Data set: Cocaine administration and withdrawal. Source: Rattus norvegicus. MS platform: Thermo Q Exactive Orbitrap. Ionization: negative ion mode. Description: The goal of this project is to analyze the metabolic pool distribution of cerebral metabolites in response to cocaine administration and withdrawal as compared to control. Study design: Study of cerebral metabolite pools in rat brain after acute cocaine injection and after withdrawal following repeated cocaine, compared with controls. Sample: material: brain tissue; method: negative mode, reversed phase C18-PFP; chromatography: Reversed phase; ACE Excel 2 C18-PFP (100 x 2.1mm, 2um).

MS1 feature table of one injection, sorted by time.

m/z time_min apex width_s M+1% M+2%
369.2 1.92 3.5e4 2 22 20
351.2 1.92 1.4e4 2 - -
516.3 1.92 1.3e4 1 40 -
300.2 1.92 1.3e4 2 - -
940.3 1.92 1.2e4 3 - -
683.2 1.92 1.2e4 3 47 -
314.2 1.92 1.1e4 3 - -
375.1 1.92 1.0e4 2 40 -
301.2 1.92 9.8e3 2 32 -
556.2 1.92 8.5e3 3 52 -
147.1 1.92 8.1e3 3 - -
682.4 1.92 7.0e3 2 - -
719.2 1.92 6.6e3 2 73 -
309.2 1.92 5.9e3 6 - -
572.1 1.92 5.9e3 3 - -
518.3 1.92 5.6e3 2 - -
293.2 1.93 1.8e4 2 - -
194.1 1.93 1.1e4 2 - -
580.1 1.93 7.4e3 6 48 -
355.2 1.93 7.0e3 6 - -
630.5 1.93 5.9e3 3 43 -
675.2 1.94 6.1e3 4 - -
434.1 1.95 3.9e4 2 19 -
387.0 1.95 1.6e4 2 - -
402.2 1.95 6.5e3 3 - -
178.1 1.96 1.8e4 2 - -
980.9 1.96 6.8e3 2 - -
266.1 1.97 3.9e4 2 - -
361.1 1.97 2.4e4 3 21 -
134.0 1.97 2.2e4 2 - -
489.1 1.97 1.3e4 2 - -
627.5 1.97 1.1e4 2 - -
575.0 1.97 1.1e4 2 - -
350.0 1.97 8.8e3 2 - -
842.3 1.97 8.5e3 3 54 -
533.1 1.97 7.7e3 2 - -
980.3 1.97 6.5e3 3 - -
422.3 1.97 5.5e3 3 - -
300.2 1.98 1.1e4 2 - -
789.3 1.98 7.7e3 3 47 -
306.1 1.98 6.7e3 2 - -
268.2 1.98 5.6e3 2 - -
267.1 1.98 1.4e4 3 - -
410.2 1.98 8.1e3 2 - -
874.7 1.98 6.7e3 2 - -
194.0 1.99 4.1e4 2 11 -
477.2 1.99 2.2e4 2 23 -
702.3 1.99 8.6e3 3 54 -
897.2 1.99 5.8e3 4 69 -
381.2 1.99 5.7e3 2 - -
528.2 2.00 7.9e3 3 - -
319.1 2.00 7.6e3 3 35 -
614.1 2.01 7.0e3 4 55 -
879.8 2.01 5.7e3 4 43 -
215.1 2.02 1.0e4 2 - -
475.2 2.02 8.1e3 3 - -
199.1 2.02 7.2e3 4 - -
590.3 2.02 6.5e3 3 - -
178.1 2.02 9.3e3 2 - -
639.3 2.02 7.0e3 2 57 -
892.6 2.02 5.8e3 3 48 -
416.2 2.03 2.5e4 2 - -
331.2 2.04 4.1e4 2 24 7
179.1 2.04 1.1e4 2 - -
406.2 2.04 9.2e3 2 34 -
311.1 2.04 9.0e3 2 - -
438.1 2.04 7.0e3 3 - -
411.2 2.05 2.0e4 2 23 -
692.1 2.05 1.8e4 2 46 17
930.2 2.05 1.3e4 4 61 -
755.1 2.05 1.3e4 2 31 -
849.9 2.05 1.1e4 2 45 -
494.9 2.05 6.6e3 2 - -
622.2 2.05 5.6e3 3 - -
337.1 2.05 2.1e4 2 28 -
616.2 2.05 8.5e3 3 - -
564.0 2.05 6.7e3 2 - -
540.2 2.06 1.9e4 3 36 22
182.2 2.06 1.8e4 2 - -
776.3 2.06 7.7e3 4 - -
129.1 2.06 7.0e3 4 - -
429.4 2.06 5.7e3 2 - -
549.2 2.07 2.0e4 3 37 -
502.1 2.07 1.3e4 2 - -
315.2 2.07 1.0e4 2 - -
486.3 2.07 6.8e3 2 - -
545.6 2.07 6.8e3 3 - -
309.2 2.08 3.2e4 2 - -
310.1 2.08 1.5e4 2 - -
395.3 2.08 1.2e4 2 - -
434.1 2.08 1.1e4 2 - -
285.1 2.08 5.7e3 3 - -
220.1 2.08 8.0e3 1 - -
675.3 2.08 6.7e3 4 67 -
221.1 2.08 6.4e3 2 - -
584.0 2.08 6.1e3 2 60 -
652.9 2.09 1.7e4 2 40 15
537.2 2.09 1.3e4 2 50 -
236.1 2.09 1.1e4 3 - -
514.2 2.09 7.4e3 3 - -
164.1 2.09 7.1e3 4 - -
399.1 2.10 1.6e4 3 30 -
864.0 2.10 1.3e4 2 73 -
539.1 2.10 9.4e3 2 - -
689.2 2.10 5.9e3 4 - -
212.0 2.11 4.1e4 2 14 -
260.1 2.11 2.5e4 2 21 -
181.1 2.11 1.1e4 2 - -
576.2 2.11 3.1e4 2 31 13
551.3 2.11 1.2e4 2 - -
707.2 2.11 8.6e3 2 - -
540.2 2.11 6.6e3 2 - -
544.9 2.12 3.4e4 1 27 -
719.8 2.12 1.7e4 3 54 -
558.2 2.12 1.3e4 3 - -
617.1 2.12 1.0e4 1 - -
933.0 2.12 7.9e3 3 - -
615.1 2.12 7.2e3 2 - -
378.1 2.12 7.2e3 3 - -
288.2 2.12 6.9e3 4 - -
201.1 2.12 6.7e3 3 - -
743.9 2.13 2.7e4 2 30 -
598.0 2.13 2.4e4 2 42 -
735.0 2.13 1.3e4 1 44 -
481.3 2.13 9.7e3 2 - -
810.3 2.13 9.4e3 3 51 -
737.2 2.13 8.6e3 3 71 -
897.1 2.13 7.2e3 2 - -
698.8 2.13 6.7e3 2 - -
709.7 2.13 6.3e3 3 - -
943.8 2.13 3.9e4 3 - -
392.1 2.13 2.1e4 2 22 -
772.7 2.13 1.8e4 2 - -
795.4 2.13 1.2e4 3 - -
920.9 2.13 1.1e4 2 77 -
372.2 2.13 7.6e3 2 39 -
387.1 2.13 7.5e3 2 - -
631.0 2.13 5.8e3 2 - -
396.3 2.14 3.0e4 2 23 22
727.0 2.14 2.9e4 3 57 -
752.7 2.14 2.6e4 4 35 -
796.0 2.14 2.6e4 1 60 -
604.0 2.14 1.9e4 2 23 -
454.1 2.14 1.8e4 2 33 23
953.1 2.14 1.6e4 4 33 -
798.1 2.14 1.4e4 2 39 -
587.2 2.14 1.3e4 3 - -
672.0 2.14 9.7e3 2 59 -
960.4 2.14 9.5e3 2 - -
254.1 2.14 8.8e3 2 - -
394.2 2.14 8.4e3 3 - -
934.2 2.14 8.0e3 5 - -
762.7 2.14 6.6e3 2 - -
151.1 2.14 5.8e3 4 - -
395.2 2.15 3.9e4 2 - -
648.3 2.15 3.7e4 2 47 -
439.3 2.15 3.1e4 2 33 12
752.0 2.15 2.0e4 3 49 -
726.3 2.15 1.7e4 2 - -
563.2 2.15 1.5e4 5 - -
596.2 2.15 1.4e4 2 - -
658.1 2.15 1.4e4 2 - -
952.7 2.15 1.3e4 2 - -
588.2 2.15 1.3e4 4 49 -
121.1 2.15 1.1e4 2 - -
659.2 2.15 1.1e4 2 - -
278.2 2.15 1.0e4 2 - -
830.0 2.15 1.0e4 3 - -
297.2 2.15 9.6e3 2 - -
603.1 2.15 6.3e3 5 - -
902.9 2.15 6.2e3 4 - -
760.6 2.15 6.1e3 3 - -
958.0 2.15 5.7e3 3 - -
608.2 2.16 3.9e4 2 32 25
731.1 2.16 3.9e4 3 25 30
643.3 2.16 3.5e4 2 40 -
573.0 2.16 2.9e4 2 - -
253.1 2.16 2.6e4 2 - -
474.3 2.16 1.8e4 3 43 -
721.2 2.16 1.7e4 4 - -
275.2 2.16 1.5e4 2 - -
316.2 2.16 1.2e4 2 - -
642.4 2.16 1.1e4 2 - -
591.3 2.16 1.1e4 2 - -
645.4 2.16 1.1e4 2 50 -
704.0 2.16 1.0e4 2 - -
523.4 2.16 1.0e4 2 - -
522.2 2.16 9.7e3 2 - -
388.3 2.16 9.0e3 3 - -
956.4 2.16 8.5e3 2 - -
700.2 2.16 8.0e3 4 51 -
245.2 2.16 8.0e3 1 - -
327.2 2.16 7.8e3 3 - -
524.2 2.16 7.5e3 4 - -
489.6 2.16 7.4e3 2 - -
309.2 2.16 7.3e3 2 - -
306.2 2.16 7.1e3 3 - -
791.8 2.16 7.1e3 2 - -
858.2 2.16 7.0e3 3 - -
751.2 2.16 6.5e3 3 - -
